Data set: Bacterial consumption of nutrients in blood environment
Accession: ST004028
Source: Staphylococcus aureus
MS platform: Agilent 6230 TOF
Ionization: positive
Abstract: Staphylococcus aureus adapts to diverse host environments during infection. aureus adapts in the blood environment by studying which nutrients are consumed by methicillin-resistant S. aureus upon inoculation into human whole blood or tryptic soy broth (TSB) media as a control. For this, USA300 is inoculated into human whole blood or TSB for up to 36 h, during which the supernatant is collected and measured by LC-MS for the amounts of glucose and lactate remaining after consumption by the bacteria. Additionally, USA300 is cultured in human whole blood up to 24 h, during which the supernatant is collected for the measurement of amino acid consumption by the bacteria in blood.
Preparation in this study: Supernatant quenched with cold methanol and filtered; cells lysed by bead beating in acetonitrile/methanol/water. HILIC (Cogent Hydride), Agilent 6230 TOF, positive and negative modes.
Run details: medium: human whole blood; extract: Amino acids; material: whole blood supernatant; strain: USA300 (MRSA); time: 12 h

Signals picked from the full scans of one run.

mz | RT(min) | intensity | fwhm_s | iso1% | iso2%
327.076 | 22.49 | 7.5e3 | 12 | - | -
264.107 | 22.49 | 7.4e3 | 10 | - | -
199.128 | 22.51 | 1.0e4 | 15 | - | -
212.103 | 22.51 | 1.0e4 | 5 | - | -
204.032 | 22.51 | 7.6e3 | 16 | - | -
292.137 | 22.51 | 6.7e3 | 7 | - | -
248.095 | 22.52 | 1.3e4 | 8 | - | -
276.989 | 22.52 | 7.1e3 | 10 | - | -
233.082 | 22.54 | 1.6e4 | 31 | - | -
232.106 | 22.56 | 1.6e4 | 5 | - | -
281.135 | 22.56 | 1.5e4 | 85 | - | -
285.120 | 22.56 | 1.4e4 | 11 | - | -
313.161 | 22.56 | 1.1e4 | 46 | - | -
188.128 | 22.56 | 9.4e3 | 16 | - | -
104.061 | 22.56 | 7.8e3 | 46 | - | -
270.121 | 22.57 | 8.3e3 | 23 | - | -
235.109 | 22.59 | 1.5e4 | 6 | - | -
204.124 | 22.59 | 1.1e4 | 133 | - | -
241.047 | 22.61 | 2.3e4 | 38 | - | -
200.007 | 22.61 | 1.5e4 | 5 | - | -
159.012 | 22.61 | 1.5e4 | 35 | - | -
115.080 | 22.61 | 1.4e4 | 11 | - | -
292.140 | 22.61 | 7.1e3 | 21 | - | -
315.027 | 22.62 | 1.0e4 | 19 | - | -
273.084 | 22.62 | 9.8e3 | 4 | - | -
92.068 | 22.64 | 1.3e4 | 64 | - | -
307.129 | 22.66 | 1.5e4 | 30 | - | -
236.119 | 22.66 | 1.3e4 | 10 | - | -
172.033 | 22.66 | 1.2e4 | 13 | - | -
115.552 | 22.66 | 7.7e3 | 154 | - | -
322.178 | 22.67 | 7.1e3 | 13 | - | -
351.181 | 22.67 | 6.8e3 | 35 | - | -
115.046 | 22.69 | 3.5e4 | 89 | - | -
248.090 | 22.69 | 1.3e4 | 9 | - | -
297.151 | 22.69 | 1.3e4 | 8 | - | -
113.048 | 22.69 | 1.0e4 | 54 | - | -
310.186 | 22.69 | 7.5e3 | 21 | - | -
279.127 | 22.71 | 1.5e4 | 84 | - | -
199.087 | 22.71 | 1.2e4 | 40 | - | -
337.055 | 22.71 | 1.1e4 | 11 | - | -
212.106 | 22.71 | 8.8e3 | 15 | - | -
127.032 | 22.72 | 3.7e4 | 12 | - | -
262.096 | 22.72 | 1.4e4 | 26 | - | -
368.242 | 22.72 | 7.3e3 | 14 | - | -
127.069 | 22.74 | 3.2e4 | 12 | - | -
273.079 | 22.74 | 1.0e4 | 15 | - | -
216.086 | 22.74 | 8.4e3 | 6 | - | -
241.116 | 22.76 | 3.5e4 | 38 | - | -
235.112 | 22.76 | 1.6e4 | 16 | - | -
256.117 | 22.76 | 7.2e3 | 47 | - | -
252.991 | 22.76 | 6.7e3 | 19 | - | -
277.126 | 22.77 | 1.1e4 | 11 | - | -
321.025 | 22.77 | 8.5e3 | 18 | - | -
316.977 | 22.77 | 8.1e3 | 13 | - | -
278.143 | 22.81 | 1.3e4 | 99 | - | -
142.069 | 22.81 | 1.2e4 | 34 | - | -
337.050 | 22.82 | 1.1e4 | 7 | - | -
127.046 | 22.84 | 3.7e4 | 24 | - | -
290.126 | 22.86 | 7.0e3 | 15 | - | -
264.107 | 22.86 | 7.0e3 | 6 | - | -
192.084 | 22.87 | 1.0e4 | 7 | - | -
273.085 | 22.87 | 9.4e3 | 10 | - | -
216.089 | 22.87 | 8.4e3 | 16 | - | -
200.007 | 22.89 | 1.4e4 | 11 | - | -
172.089 | 22.89 | 1.1e4 | 104 | - | -
362.981 | 22.91 | 7.3e3 | 19 | - | -
285.114 | 22.94 | 1.2e4 | 11 | - | -
310.185 | 22.94 | 7.3e3 | 9 | - | -
165.009 | 22.94 | 7.0e3 | 26 | - | -
277.120 | 22.96 | 1.1e4 | 36 | - | -
353.216 | 22.96 | 9.6e3 | 12 | - | -
109.537 | 22.96 | 6.9e3 | 17 | - | -
290.120 | 22.97 | 7.1e3 | 17 | - | -
158.009 | 22.99 | 8.4e3 | 92 | - | -
281.132 | 23.01 | 1.3e4 | 8 | - | -
199.127 | 23.01 | 1.0e4 | 24 | - | -
154.073 | 23.01 | 7.5e3 | 31 | - | -
337.056 | 23.02 | 1.0e4 | 5 | - | -
224.109 | 23.02 | 8.1e3 | 7 | - | -
104.097 | 23.04 | 1.3e4 | 7 | - | -
315.024 | 23.04 | 9.0e3 | 16 | - | -
76.038 | 23.06 | 1.7e4 | 8 | - | -
233.080 | 23.06 | 1.6e4 | 39 | - | -
212.103 | 23.06 | 1.1e4 | 23 | - | -
189.063 | 23.06 | 8.2e3 | 22 | - | -
316.977 | 23.06 | 8.1e3 | 15 | - | -
115.551 | 23.06 | 7.1e3 | 61 | - | -
127.032 | 23.07 | 3.6e4 | 6 | - | -
232.105 | 23.07 | 1.7e4 | 24 | - | -
262.096 | 23.09 | 1.3e4 | 13 | - | -
291.104 | 23.11 | 1.2e4 | 56 | - | -
302.975 | 23.12 | 8.7e3 | 9 | - | -
262.176 | 23.14 | 9.7e3 | 19 | - | -
345.017 | 23.14 | 7.3e3 | 72 | - | -
297.152 | 23.16 | 1.3e4 | 24 | - | -
200.037 | 23.17 | 1.5e4 | 6 | - | -
327.138 | 23.19 | 1.3e4 | 14 | - | -
92.067 | 23.21 | 1.2e4 | 19 | - | -
273.078 | 23.21 | 9.4e3 | 7 | - | -
212.107 | 23.21 | 9.1e3 | 25 | - | -
224.104 | 23.21 | 8.2e3 | 12 | - | -
159.008 | 23.22 | 1.4e4 | 10 | - | -
280.150 | 23.22 | 1.1e4 | 120 | - | -
189.066 | 23.22 | 7.3e3 | 8 | - | -
262.101 | 23.24 | 1.4e4 | 16 | - | -
272.103 | 23.24 | 9.9e3 | 12 | - | -
142.071 | 23.24 | 9.6e3 | 10 | - | -
302.968 | 23.24 | 8.9e3 | 7 | - | -
235.117 | 23.26 | 1.8e4 | 30 | - | -
248.084 | 23.26 | 1.4e4 | 20 | - | -
127.046 | 23.27 | 3.6e4 | 22 | - | -
224.109 | 23.29 | 8.4e3 | 29 | - | -
241.046 | 23.31 | 2.1e4 | 10 | - | -
236.119 | 23.31 | 1.3e4 | 21 | - | -
302.972 | 23.31 | 8.9e3 | 32 | - | -
308.147 | 23.32 | 6.9e3 | 44 | - | -
241.098 | 23.34 | 3.1e4 | 14 | - | -
248.152 | 23.34 | 7.4e3 | 13 | - | -
104.059 | 23.36 | 8.2e3 | 8 | - | -
146.577 | 23.36 | 8.0e3 | 6 | - | -
412.966 | 23.37 | 6.9e3 | 55 | - | -
315.026 | 23.39 | 9.3e3 | 8 | - | -
272.970 | 23.39 | 8.1e3 | 10 | - | -
175.033 | 23.39 | 6.9e3 | 8 | - | -
321.139 | 23.39 | 6.8e3 | 17 | - | -
277.125 | 23.41 | 1.2e4 | 21 | - | -
297.156 | 23.42 | 1.3e4 | 10 | - | -
165.009 | 23.42 | 7.3e3 | 6 | - | -
199.088 | 23.44 | 1.2e4 | 30 | - | -
175.048 | 23.44 | 7.5e3 | 15 | - | -
189.065 | 23.46 | 7.8e3 | 19 | - | -
147.004 | 23.46 | 6.9e3 | 25 | - | -
270.124 | 23.51 | 8.8e3 | 28 | - | -
310.192 | 23.52 | 8.6e3 | 9 | - | -
150.123 | 23.52 | 7.8e3 | 11 | - | -
127.032 | 23.54 | 3.7e4 | 6 | - | -
316.977 | 23.54 | 8.3e3 | 11 | - | -
241.102 | 23.56 | 3.4e4 | 17 | - | -
192.083 | 23.57 | 1.1e4 | 11 | - | -
212.103 | 23.57 | 9.2e3 | 6 | - | -
165.011 | 23.59 | 6.8e3 | 19 | - | -
127.069 | 23.61 | 3.0e4 | 6 | - | -
279.127 | 23.61 | 1.6e4 | 15 | - | -
159.010 | 23.61 | 1.4e4 | 11 | - | -
310.186 | 23.61 | 8.3e3 | 18 | - | -
362.976 | 23.61 | 7.7e3 | 9 | - | -
248.158 | 23.61 | 7.4e3 | 14 | - | -
236.118 | 23.62 | 1.3e4 | 8 | - | -
113.046 | 23.62 | 8.1e3 | 7 | - | -
200.007 | 23.64 | 1.4e4 | 10 | - | -
159.079 | 23.64 | 8.5e3 | 25 | - | -
104.062 | 23.64 | 7.1e3 | 17 | - | -
362.981 | 23.64 | 6.9e3 | 28 | - | -
301.114 | 23.64 | 6.7e3 | 9 | - | -
248.088 | 23.67 | 1.4e4 | 10 | - | -
352.954 | 23.67 | 9.8e3 | 83 | - | -
283.109 | 23.69 | 2.1e4 | 8 | - | -
308.149 | 23.69 | 7.8e3 | 30 | - | -
199.086 | 23.72 | 1.0e4 | 7 | - | -
327.137 | 23.74 | 1.2e4 | 7 | - | -
316.986 | 23.74 | 8.0e3 | 10 | - | -
351.181 | 23.74 | 7.7e3 | 22 | - | -
248.082 | 23.76 | 1.3e4 | 6 | - | -
278.139 | 23.76 | 1.2e4 | 21 | - | -
352.955 | 23.76 | 8.0e3 | 10 | - | -
369.063 | 23.76 | 6.7e3 | 12 | - | -
172.091 | 23.77 | 1.0e4 | 15 | - | -
309.144 | 23.79 | 1.6e4 | 28 | - | -
236.114 | 23.84 | 1.2e4 | 8 | - | -
290.119 | 23.84 | 6.8e3 | 12 | - | -
127.047 | 23.86 | 3.6e4 | 22 | - | -
345.020 | 23.91 | 7.3e3 | 9 | - | -
